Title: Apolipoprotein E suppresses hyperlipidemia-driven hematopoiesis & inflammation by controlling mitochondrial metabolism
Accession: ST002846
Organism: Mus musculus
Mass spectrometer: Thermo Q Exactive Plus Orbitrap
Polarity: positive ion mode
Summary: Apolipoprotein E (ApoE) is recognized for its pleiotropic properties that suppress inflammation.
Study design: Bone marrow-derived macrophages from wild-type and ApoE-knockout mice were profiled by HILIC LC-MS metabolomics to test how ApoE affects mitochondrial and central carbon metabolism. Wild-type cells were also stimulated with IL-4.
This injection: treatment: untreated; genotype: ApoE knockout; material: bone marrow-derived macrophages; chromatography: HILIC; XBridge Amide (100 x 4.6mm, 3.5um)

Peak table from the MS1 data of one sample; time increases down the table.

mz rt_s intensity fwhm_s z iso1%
226.0066 637 2.0e5 7 - -
185.8086 637 2.0e5 15 - -
282.0439 637 1.9e5 28 - -
478.0260 639 9.6e5 13 - -
396.0229 639 9.6e5 11 - -
642.0309 639 6.2e5 11 - -
156.0768 639 3.8e5 13 - -
178.0588 639 3.8e5 13 - -
105.0313 639 3.4e5 21 - -
268.9515 639 3.1e5 15 - -
81.9878 639 2.0e5 13 - -
105.0814 639 1.7e5 23 - -
560.0282 640 6.5e5 13 - -
350.9721 640 4.5e5 15 - -
724.0325 640 4.2e5 15 - -
162.0501 640 2.3e5 34 - -
598.9901 640 1.9e5 10 - -
75.5559 640 1.8e5 44 - -
105.9983 640 1.8e5 10 - -
64.0028 640 1.6e5 55 - -
84.6674 640 1.0e5 15 - -
433.0280 642 7.4e5 42 - -
597.0596 642 4.2e5 41 - -
268.9440 642 3.8e5 15 - -
500.9915 642 3.1e5 24 - -
351.0774 642 2.3e5 38 - -
351.2400 642 1.4e5 8 - -
409.1615 644 1.8e5 15 - -
269.0179 645 9.2e5 49 - -
803.0189 645 5.6e5 18 - -
104.9801 645 4.1e5 36 - -
474.0057 645 2.8e5 16 - -
90.9766 645 1.9e5 46 - -
149.2512 645 1.4e5 47 - -
146.0132 647 6.0e5 8 - -
160.1332 647 3.5e5 13 - -
187.0882 647 3.4e5 52 - -
186.9041 647 2.9e5 18 - -
105.0471 647 2.5e5 21 - -
506.0358 650 7.2e5 11 - -
216.0629 650 7.0e5 11 - -
670.0411 650 5.2e5 11 - -
626.4851 650 4.7e5 44 - -
752.0422 650 4.5e5 10 - -
105.0055 650 3.3e5 10 - -
597.0289 652 9.4e5 38 - -
424.0328 652 9.1e5 13 - -
146.0128 652 5.6e5 60 - -
404.2065 652 2.8e5 18 - -
834.0458 652 2.1e5 11 - -
656.9649 652 1.7e5 36 - -
588.0382 653 6.2e5 11 - -
432.9797 653 5.7e5 15 - -
105.0320 653 2.9e5 36 - -
81.9878 653 1.6e5 18 - -
749.4888 655 3.4e5 129 - -
268.9434 655 3.1e5 11 - -
186.9635 655 2.8e5 8 - -
568.4910 655 2.6e5 21 - -
598.9902 655 2.4e5 29 - -
106.9716 655 1.7e5 29 - -
187.0257 657 4.1e5 26 - -
64.0219 657 4.1e5 24 - -
269.0264 657 4.0e5 11 - -
105.0041 657 4.0e5 31 - -
187.0126 657 3.4e5 13 - -
773.4962 657 3.3e5 15 - -
86.0964 657 1.8e5 20 - -
105.0538 657 1.7e5 13 - -
269.0443 658 2.6e5 11 - -
350.9598 658 1.5e5 16 - -
649.9911 660 5.3e5 44 - -
186.9667 660 4.7e5 18 - -
64.0103 660 4.2e5 11 - -
708.4876 660 3.8e5 26 - -
63.9971 660 3.7e5 38 - -
104.9534 660 3.2e5 64 - -
105.0052 660 3.2e5 29 - -
854.9971 660 2.9e5 26 - -
105.0303 660 2.8e5 31 - -
350.9273 660 2.1e5 7 - -
749.9873 660 1.9e5 13 - -
762.5192 660 1.8e5 16 - -
84.6677 660 1.2e5 13 - -
784.9762 662 7.9e5 33 - -
543.9820 662 7.7e5 51 - -
105.0460 662 7.3e5 51 - -
651.5155 662 6.9e5 15 - -
456.9653 662 6.5e5 54 - -
146.0247 662 4.6e5 36 - -
597.0482 662 4.5e5 41 - -
104.9803 662 3.9e5 26 - -
434.9843 662 3.7e5 49 - -
527.4898 662 3.3e5 18 - -
435.0960 662 3.1e5 16 - -
309.1286 662 3.1e5 15 - -
418.9887 662 2.4e5 29 - -
190.0028 662 2.0e5 13 - -
185.8092 662 1.7e5 13 - -
702.9733 663 8.0e5 46 1 27
815.5212 663 4.1e5 13 2 58
856.5224 663 3.5e5 11 - -
228.9832 663 2.8e5 38 - -
255.0333 663 2.8e5 8 - -
64.0283 663 1.7e5 62 - -
75.5564 663 1.6e5 24 - -
123.0029 663 1.6e5 8 - -
293.9631 663 1.4e5 15 - -
620.9707 665 9.1e5 51 - -
870.0282 665 8.0e5 10 1 32
608.9905 665 5.8e5 29 - -
774.5192 665 4.9e5 10 - -
610.5135 665 3.7e5 8 - -
233.0510 665 2.8e5 8 - -
274.0271 665 2.7e5 8 - -
105.0010 665 2.5e5 34 - -
585.9843 665 2.0e5 28 - -
187.0643 665 1.8e5 20 - -
64.0138 666 8.2e5 7 - -
884.5201 666 7.5e5 42 - -
516.9868 666 5.8e5 57 - -
733.5197 666 4.7e5 11 - -
556.5102 666 3.9e5 39 - -
692.5166 666 3.8e5 11 - -
679.0713 666 2.9e5 44 - -
885.0203 666 2.9e5 42 - -
514.9671 668 5.9e5 20 - -
866.9773 668 3.8e5 47 - -
652.0173 668 2.5e5 10 - -
409.1615 668 1.6e5 25 - -
105.0816 668 1.2e5 10 - -
146.0131 670 4.8e5 25 - -
831.4916 670 4.2e5 20 - -
667.9876 670 2.5e5 15 - -
626.9856 670 2.5e5 29 - -
105.0475 670 2.3e5 21 - -
638.9942 670 1.5e5 13 - -
785.9791 670 1.4e5 15 - -
105.0207 670 1.4e5 10 - -
567.9893 671 7.8e5 47 2 39
148.0230 671 4.3e5 127 - -
272.0063 671 4.3e5 132 - -
544.4830 671 3.9e5 47 - -
268.9703 671 3.8e5 41 - -
269.1610 671 2.7e5 21 - -
707.9866 673 7.5e5 42 - -
721.0172 673 6.3e5 11 - -
64.0101 673 3.9e5 8 - -
375.9654 673 1.6e5 18 - -
84.0444 673 1.0e5 118 - -
538.9689 675 9.5e5 52 - -
597.5113 675 7.0e5 33 - -
731.9939 675 5.4e5 25 - -
772.9938 675 4.1e5 13 - -
790.4904 675 2.6e5 42 - -
119.0579 675 2.5e5 46 - -
764.0211 675 2.3e5 44 - -
609.4907 675 2.2e5 16 - -
492.9599 675 1.6e5 21 - -
666.9860 676 9.2e5 42 - -
690.9917 676 3.8e5 55 - -
269.0263 676 3.5e5 16 - -
64.0191 676 3.4e5 33 - -
299.0091 676 2.6e5 36 - -
269.0459 676 2.5e5 11 - -
582.9948 676 2.3e5 20 - -
621.9755 676 1.7e5 15 - -
67.2485 678 6.9e5 18 - -
585.4839 678 3.9e5 16 - -
104.9993 678 3.2e5 15 - -
187.0863 678 3.1e5 13 - -
269.1557 678 3.0e5 10 - -
186.9627 678 2.3e5 13 - -
186.9406 678 1.4e5 26 - -
187.0505 678 1.4e5 34 - -
160.0345 678 1.2e5 13 - -
146.0249 680 4.9e5 10 - -
186.9026 680 4.9e5 15 - -
187.0096 680 4.3e5 20 - -
104.9980 680 4.2e5 20 - -
286.9701 680 4.1e5 35 - -
104.9532 680 4.0e5 13 - -
268.8377 680 3.7e5 47 - -
685.5075 680 3.1e5 7 - -
367.9781 680 2.5e5 25 - -
253.0250 680 2.1e5 7 - -
162.0501 680 1.8e5 8 - -
190.0024 680 1.8e5 10 - -
350.7631 680 1.6e5 8 - -
774.0096 681 8.9e5 8 - -
200.9747 681 5.8e5 12 - -
856.0113 681 5.8e5 8 - -
187.0085 681 5.5e5 38 - -
282.9776 681 5.3e5 13 - -
556.9947 681 4.0e5 16 - -
285.9758 681 3.9e5 38 - -
364.9807 681 3.6e5 10 - -
767.5116 681 2.9e5 7 - -
446.9834 681 2.6e5 10 - -
644.5086 681 2.4e5 8 - -
